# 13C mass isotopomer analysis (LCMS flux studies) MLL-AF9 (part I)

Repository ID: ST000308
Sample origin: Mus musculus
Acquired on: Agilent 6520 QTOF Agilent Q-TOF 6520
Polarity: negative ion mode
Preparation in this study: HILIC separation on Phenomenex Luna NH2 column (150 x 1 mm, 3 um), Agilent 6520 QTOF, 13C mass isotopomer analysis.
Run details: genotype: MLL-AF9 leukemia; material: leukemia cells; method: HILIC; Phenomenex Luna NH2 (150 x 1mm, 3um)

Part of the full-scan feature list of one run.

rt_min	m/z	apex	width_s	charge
2.80	395.097	1.5e3	8	-
2.80	860.590	1.4e3	19	-
2.81	943.615	5.1e3	8	1
2.81	680.354	2.6e3	11	1
2.81	239.237	2.4e3	10	-
2.81	957.594	2.1e3	8	1
2.81	434.266	1.9e3	11	-
2.81	746.493	1.8e3	22	-
2.81	913.569	1.8e3	9	1
2.81	895.558	1.7e3	9	1
2.81	521.254	1.4e3	11	-
2.81	362.235	1.4e3	8	-
2.81	981.594	1.3e3	8	-
2.81	518.278	1.2e3	10	-
2.83	901.603	5.5e3	9	1
2.83	959.611	4.9e3	9	1
2.83	490.329	4.3e3	13	1
2.83	506.324	3.7e3	14	1
2.83	735.494	2.7e3	22	-
2.83	516.343	2.3e3	11	-
2.83	277.172	2.0e3	10	-
2.83	534.350	1.5e3	19	-
2.83	927.605	1.3e3	8	-
2.83	755.508	1.3e3	26	-
2.85	939.582	3.5e3	10	1
2.85	422.272	1.6e3	8	-
2.85	293.175	1.5e3	16	-
2.85	523.276	1.4e3	6	-
2.86	510.234	6.2e3	14	1
2.86	140.013	3.3e3	11	-
2.86	931.585	3.3e3	9	1
2.86	168.988	2.7e3	9	-
2.86	955.575	2.0e3	10	1
2.86	724.469	1.4e3	12	-
2.86	525.140	1.4e3	7	-
2.86	554.231	1.2e3	8	-
2.88	905.566	3.4e3	8	1
2.88	200.055	2.5e3	29	-
2.88	724.379	2.4e3	12	1
2.88	704.487	2.2e3	17	1
2.88	983.607	2.1e3	8	1
2.88	459.364	1.8e3	11	-
2.88	709.477	1.7e3	21	-
2.88	562.315	1.4e3	10	-
2.88	152.034	1.4e3	24	-
2.88	185.188	1.3e3	6	-
2.88	388.825	1.3e3	25	-
2.90	618.475	1.6e3	17	-
2.90	395.093	1.5e3	45	-
2.90	404.237	1.4e3	10	-
2.90	554.239	1.3e3	11	-
2.91	249.151	5.4e3	11	-
2.91	368.257	2.9e3	14	-
2.91	387.322	2.7e3	12	-
2.93	731.494	4.4e3	17	1
2.93	424.248	4.2e3	11	-
2.93	522.272	3.9e3	18	-
2.93	372.260	2.2e3	8	-
2.93	535.343	1.9e3	12	-
2.93	408.252	1.7e3	17	-
2.93	499.361	1.5e3	8	-
2.95	435.315	1.7e3	14	-
2.96	845.532	4.5e3	30	1
2.96	335.293	4.5e3	11	1
2.96	730.503	4.0e3	22	-
2.96	370.276	3.9e3	9	-
2.96	763.501	3.4e3	44	-
2.96	342.244	3.3e3	13	-
2.96	739.477	2.7e3	31	1
2.96	686.469	2.2e3	25	-
2.96	390.827	1.5e3	10	-
2.96	765.495	1.4e3	22	-
2.96	463.121	1.2e3	7	-
2.98	195.068	3.9e3	11	-
2.98	358.241	3.6e3	12	-
2.98	508.336	2.6e3	21	-
2.98	757.505	2.6e3	21	-
2.98	406.250	2.3e3	15	-
3.00	786.527	4.1e3	63	-
3.00	370.278	3.5e3	11	-
3.00	783.528	2.5e3	39	-
3.00	295.262	2.4e3	9	-
3.00	435.305	1.4e3	13	-
3.01	339.207	5.3e3	12	1
3.01	381.339	4.8e3	13	1
3.01	877.480	1.7e3	13	1
3.01	320.240	1.5e3	11	-
3.01	410.370	1.3e3	19	-
3.01	433.291	1.2e3	6	-
3.03	297.274	4.8e3	6	1
3.03	466.162	3.2e3	11	-
3.03	341.219	3.2e3	11	-
3.03	301.218	2.3e3	12	-
3.03	564.344	2.1e3	17	-
3.03	345.097	2.0e3	25	-
3.03	371.289	1.8e3	9	-
3.03	709.395	1.3e3	8	-
3.03	171.100	1.3e3	11	-
3.03	444.315	1.2e3	12	-
3.05	762.493	5.9e3	35	-
3.05	407.349	4.0e3	15	1
3.05	365.257	4.0e3	16	-
3.05	377.237	3.7e3	13	-
3.05	518.359	2.9e3	20	1
3.05	317.223	2.6e3	12	-
3.05	569.368	2.6e3	13	1
3.05	397.306	2.3e3	16	-
3.05	443.315	2.1e3	18	-
3.05	286.100	1.8e3	17	-
3.05	480.180	1.6e3	10	-
3.05	524.289	1.4e3	11	-
3.05	375.218	1.3e3	5	-
3.05	138.019	1.3e3	61	-
3.05	361.244	1.2e3	10	-
3.05	457.320	1.2e3	8	-
3.06	319.238	6.3e3	13	-
3.06	416.282	3.5e3	15	-
3.06	270.250	3.2e3	14	-
3.06	687.420	2.9e3	8	1
3.06	445.340	1.9e3	11	-
3.06	271.227	1.9e3	17	-
3.06	497.335	1.6e3	8	-
3.06	837.558	1.3e3	53	-
3.08	409.367	4.0e3	17	-
3.08	466.153	3.1e3	9	-
3.08	267.231	3.1e3	14	-
3.08	544.373	2.9e3	14	1
3.08	208.141	1.4e3	9	-
3.10	492.344	5.6e3	17	-
3.10	692.454	2.8e3	17	-
3.10	267.233	2.7e3	9	-
3.10	321.237	2.4e3	25	-
3.10	181.054	1.8e3	16	-
3.10	734.512	1.7e3	7	-
3.10	429.317	1.3e3	10	-
3.10	792.541	1.3e3	29	-
3.10	685.412	1.2e3	6	-
3.11	419.326	2.9e3	25	-
3.11	337.234	2.6e3	15	-
3.11	277.216	2.5e3	12	-
3.11	409.270	2.3e3	18	-
3.11	665.437	2.2e3	17	1
3.11	494.335	2.0e3	5	-
3.11	293.183	1.9e3	12	-
3.11	388.824	1.5e3	57	-
3.11	313.194	1.4e3	10	-
3.11	631.435	1.2e3	12	-
3.13	279.156	6.2e3	6	-
3.13	748.500	4.0e3	24	-
3.13	803.464	2.4e3	19	-
3.13	491.326	1.6e3	14	-
3.13	669.600	1.3e3	26	-
3.15	691.450	5.8e3	17	-
3.15	403.308	4.4e3	18	-
3.15	343.229	2.8e3	15	1
3.15	791.537	2.2e3	26	-
3.15	710.486	1.8e3	10	-
3.15	236.174	1.2e3	38	-
3.16	541.337	2.1e3	13	1
3.16	271.150	1.8e3	31	-
3.16	445.349	1.6e3	10	-
3.16	463.301	1.6e3	9	-
3.16	537.319	1.4e3	16	-
3.16	421.311	1.2e3	6	-
3.18	661.395	6.1e3	13	1
3.18	239.127	3.9e3	14	-
3.18	829.474	2.0e3	22	1
3.18	286.097	1.5e3	14	-
3.20	345.255	2.7e3	18	-
3.20	658.420	1.6e3	13	-
3.20	195.138	1.2e3	17	-
3.21	447.133	3.4e3	16	-
3.21	756.515	1.9e3	44	-
3.23	242.219	2.7e3	17	-
3.23	427.325	2.2e3	17	1
3.23	557.287	1.7e3	17	-
3.23	404.314	1.3e3	16	-
3.23	390.823	1.3e3	19	-
3.25	391.354	3.9e3	20	1
3.25	531.273	2.9e3	17	1
3.25	258.920	2.5e3	26	-
3.25	754.503	1.6e3	25	-
3.25	261.057	1.5e3	14	-
3.25	567.240	1.4e3	16	-
3.26	533.286	4.9e3	17	1
3.26	353.047	4.6e3	15	-
3.26	121.029	4.0e3	17	-
3.26	411.378	2.3e3	16	-
3.26	172.960	2.0e3	9	-
3.26	513.311	1.8e3	17	-
3.26	517.147	1.6e3	59	-
3.26	809.549	1.2e3	27	-
3.26	491.332	1.2e3	11	-
3.26	390.303	1.2e3	22	-
3.28	402.323	2.5e3	17	-
3.28	167.037	2.3e3	14	-
3.28	323.257	1.8e3	18	-
3.28	467.166	1.7e3	5	-
3.28	544.361	1.4e3	10	-
3.28	286.100	1.3e3	27	-
3.30	411.383	2.6e3	14	-
3.30	237.184	2.6e3	16	-
3.30	700.491	2.1e3	30	-
3.30	355.201	1.5e3	17	-
3.30	475.383	1.4e3	32	-
3.31	225.184	2.5e3	18	-
3.31	447.347	1.5e3	20	-
3.31	818.617	1.5e3	34	-
3.31	230.984	1.4e3	60	-
3.31	357.211	1.3e3	7	-
3.33	805.987	6.1e3	4	-
3.33	213.184	6.0e3	18	-
3.33	452.334	3.3e3	16	1
3.33	402.319	2.5e3	29	-
3.33	141.016	2.3e3	21	-
3.33	610.416	2.1e3	19	-
3.33	778.501	1.8e3	7	-
3.33	183.005	1.6e3	11	-
3.33	727.995	1.6e3	11	-
3.33	701.503	1.5e3	56	-
3.33	257.067	1.4e3	7	-
3.33	541.234	1.3e3	9	-
3.33	135.045	1.2e3	13	-
3.35	541.228	1.5e3	19	-
3.35	229.205	1.4e3	5	-
3.35	567.245	1.3e3	11	-
3.36	193.053	2.3e3	25	-
3.36	335.232	1.8e3	16	-
3.36	152.036	1.8e3	28	-
3.36	467.158	1.3e3	17	-
3.36	347.090	1.2e3	9	-
3.40	782.531	3.7e3	34	-
3.40	469.294	1.7e3	20	-
3.40	445.355	1.6e3	22	-
3.40	257.172	1.3e3	21	-
3.41	779.508	1.2e3	11	-
3.41	329.091	1.2e3	29	-
3.43	733.524	4.4e3	21	1
3.43	579.077	2.6e3	44	-
3.43	275.052	1.8e3	13	-
3.43	808.543	1.7e3	5	-
3.43	706.501	1.5e3	32	-
3.43	300.259	1.3e3	13	-
3.45	452.338	3.7e3	18	-
3.45	776.508	3.2e3	23	-
3.45	309.172	2.7e3	20	-
3.45	368.246	2.3e3	42	-
3.45	677.547	2.2e3	61	-
3.45	502.100	2.0e3	55	-
3.45	296.230	1.4e3	22	-
3.45	714.190	1.2e3	57	-
3.46	466.159	2.7e3	17	-
3.46	271.152	1.8e3	32	-
3.46	778.510	1.6e3	9	-
3.46	696.177	1.3e3	81	-
3.46	112.985	1.3e3	48	-
3.46	390.300	1.2e3	27	-
3.46	383.288	1.2e3	10	-
3.46	138.018	1.2e3	6	-
3.48	732.517	5.0e3	28	-
3.48	258.059	4.5e3	33	-
3.48	686.598	2.6e3	38	-
3.48	482.270	2.2e3	12	-
3.48	711.496	2.0e3	24	-
3.48	813.526	1.8e3	21	-
3.50	735.522	6.3e3	34	-
3.50	295.226	6.3e3	20	-
3.50	838.538	4.1e3	22	1
3.50	399.051	3.0e3	64	1
3.50	369.241	3.0e3	52	-
3.50	800.537	2.1e3	41	1
3.50	455.241	2.1e3	18	-
3.50	605.405	1.7e3	19	-
3.50	697.173	1.7e3	46	1
3.50	581.074	1.5e3	45	-
3.50	715.183	1.3e3	50	-
3.50	848.652	1.3e3	35	-
3.51	758.533	4.5e3	38	-
3.51	847.551	2.3e3	26	1
3.51	862.576	2.0e3	33	-
3.51	710.504	1.8e3	30	-
3.51	648.467	1.4e3	34	-
3.51	257.063	1.3e3	17	-
3.51	359.218	1.3e3	23	-
3.51	661.446	1.2e3	16	-
3.53	630.387	4.3e3	22	-
3.53	846.650	2.9e3	40	-
3.53	445.130	2.5e3	81	-
3.53	245.043	1.9e3	33	-
3.53	331.201	1.7e3	9	-
3.53	834.576	1.5e3	7	-
3.53	223.168	1.4e3	24	-
3.55	247.040	6.2e3	87	1
3.55	659.579	3.5e3	47	-
3.55	711.507	2.3e3	14	-
3.55	724.485	2.0e3	42	-
3.55	888.545	1.8e3	13	1
3.55	401.048	1.7e3	26	-
3.55	326.035	1.5e3	60	-
3.55	623.414	1.3e3	9	-
3.55	523.109	1.3e3	59	-
3.55	530.301	1.3e3	9	-
3.56	293.175	4.1e3	25	1
3.56	901.545	3.5e3	53	1
3.56	777.498	1.7e3	21	-
3.56	261.055	1.3e3	49	-
3.56	773.154	1.3e3	60	-
3.58	185.153	3.1e3	27	-
3.58	631.389	1.8e3	26	-
3.58	847.653	1.6e3	61	-
3.58	668.594	1.6e3	56	1
3.58	243.079	1.6e3	4	-
3.58	329.151	1.4e3	11	-
3.58	849.657	1.4e3	27	-
3.58	841.544	1.2e3	13	-
3.58	274.050	1.2e3	32	-
3.60	812.542	4.0e3	31	-
3.60	709.506	3.5e3	17	-
3.60	398.289	2.7e3	24	-
3.60	281.238	2.3e3	10	-
3.60	434.266	2.0e3	24	1
3.60	873.515	1.7e3	27	1
3.60	888.560	1.6e3	11	-
3.60	899.527	1.6e3	24	1
3.60	716.494	1.3e3	12	-
3.60	353.342	1.3e3	30	-
3.60	756.529	1.2e3	10	-
3.61	546.391	1.3e3	22	-
3.63	279.198	3.1e3	20	1
3.63	267.161	2.9e3	16	-
3.63	658.446	1.9e3	23	-
3.63	365.248	1.9e3	44	-
3.63	150.961	1.7e3	12	-
3.63	130.992	1.3e3	49	-
3.63	825.551	1.3e3	25	-
3.65	662.475	3.3e3	24	1
3.65	391.288	3.1e3	49	-
3.65	334.082	2.6e3	29	-
3.65	724.510	1.8e3	18	-
3.65	687.428	1.5e3	9	-
3.65	678.551	1.5e3	48	-
3.65	875.528	1.4e3	19	-
3.65	849.543	1.2e3	19	-
3.66	725.507	1.6e3	26	-
3.66	690.504	1.3e3	43	-
3.68	798.515	4.0e3	20	-
3.68	813.545	2.1e3	25	-
3.68	499.379	2.1e3	21	1
3.68	188.045	1.6e3	37	-
3.68	172.141	1.3e3	30	-
3.68	779.502	1.2e3	17	-
3.70	463.297	3.9e3	7	-
3.70	808.569	1.9e3	22	-
3.70	661.591	1.4e3	59	-
3.70	726.507	1.2e3	39	-
3.71	427.321	5.6e3	18	1
3.71	271.226	5.3e3	25	1
3.71	684.460	1.6e3	40	-
3.71	807.574	1.6e3	18	-
3.71	668.589	1.4e3	23	-
3.73	267.164	1.9e3	13	-
3.73	888.574	1.8e3	23	-
3.73	243.070	1.2e3	10	-
3.75	688.492	5.5e3	30	1
3.75	441.334	3.9e3	14	1
3.75	284.091	2.1e3	31	-
3.75	329.148	1.3e3	16	-
3.76	864.541	3.3e3	35	-
3.76	833.597	2.7e3	23	-
3.78	715.496	3.2e3	17	-
3.78	829.285	1.6e3	57	-
3.78	878.547	1.4e3	33	-
3.78	831.284	1.3e3	39	-
3.78	675.503	1.3e3	12	-
3.78	429.341	1.2e3	17	-
3.78	803.462	1.2e3	12	-
3.80	822.515	3.0e3	4	-
3.80	851.529	2.5e3	32	1
3.80	395.092	1.7e3	28	-
3.80	358.132	1.2e3	36	-
3.80	535.349	1.2e3	13	-
3.81	673.481	1.8e3	52	-
3.81	825.529	1.5e3	11	-
3.81	834.595	1.4e3	26	-
3.81	468.315	1.2e3	37	-
3.83	796.455	3.0e3	10	-
3.83	321.074	2.5e3	40	-
3.83	281.246	2.5e3	25	-
3.83	212.089	2.1e3	34	-
3.83	866.538	1.6e3	36	-
3.85	877.545	2.1e3	35	-
3.85	859.618	1.9e3	21	-
3.85	345.096	1.8e3	13	-
3.85	856.506	1.6e3	23	-
3.86	838.560	5.5e3	29	1
3.86	450.205	1.9e3	29	-
3.86	486.186	1.7e3	32	-
3.86	516.152	1.4e3	70	-
3.86	151.040	1.2e3	18	-
3.86	424.791	1.2e3	40	-
